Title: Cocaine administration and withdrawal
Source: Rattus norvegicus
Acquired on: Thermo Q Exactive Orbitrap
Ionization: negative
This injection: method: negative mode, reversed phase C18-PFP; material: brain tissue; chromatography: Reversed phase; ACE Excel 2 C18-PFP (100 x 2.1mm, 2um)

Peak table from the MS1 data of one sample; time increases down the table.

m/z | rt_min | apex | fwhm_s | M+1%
351.2 | 1.92 | 1.4e4 | 2 | -
314.1 | 1.92 | 1.3e4 | 2 | -
375.1 | 1.92 | 9.5e3 | 2 | -
259.1 | 1.92 | 8.5e3 | 3 | -
722.2 | 1.92 | 8.4e3 | 2 | -
301.2 | 1.92 | 6.9e3 | 4 | -
720.1 | 1.92 | 6.6e3 | 6 | 57
556.3 | 1.92 | 6.4e3 | 4 | -
990.4 | 1.92 | 6.3e3 | 6 | 63
711.3 | 1.92 | 6.0e3 | 3 | -
547.2 | 1.92 | 5.8e3 | 3 | -
803.3 | 1.92 | 5.8e3 | 5 | -
535.2 | 1.92 | 5.8e3 | 4 | -
558.2 | 1.92 | 5.7e3 | 4 | -
497.2 | 1.92 | 5.7e3 | 4 | -
362.1 | 1.92 | 5.6e3 | 2 | -
724.2 | 1.92 | 5.5e3 | 5 | -
438.3 | 1.93 | 1.8e4 | 2 | 22
293.2 | 1.93 | 1.6e4 | 2 | -
335.2 | 1.93 | 1.3e4 | 2 | -
563.2 | 1.93 | 1.0e4 | 2 | -
417.2 | 1.93 | 9.0e3 | 3 | -
532.3 | 1.93 | 8.2e3 | 3 | -
842.4 | 1.93 | 8.0e3 | 4 | -
827.1 | 1.93 | 7.7e3 | 2 | -
372.2 | 1.93 | 5.5e3 | 4 | -
355.2 | 1.94 | 6.0e3 | 8 | -
675.4 | 1.95 | 6.1e3 | 2 | -
222.0 | 1.96 | 3.6e4 | 2 | 16
178.1 | 1.96 | 9.9e3 | 2 | -
862.5 | 1.96 | 9.4e3 | 4 | -
459.2 | 1.96 | 8.0e3 | 4 | 43
489.1 | 1.96 | 1.7e4 | 1 | -
358.2 | 1.96 | 1.4e4 | 6 | -
644.1 | 1.96 | 1.3e4 | 2 | 35
861.8 | 1.96 | 7.7e3 | 3 | -
350.2 | 1.96 | 7.1e3 | 6 | -
606.2 | 1.96 | 6.4e3 | 2 | 44
804.1 | 1.96 | 6.0e3 | 4 | 45
134.0 | 1.97 | 3.3e4 | 2 | -
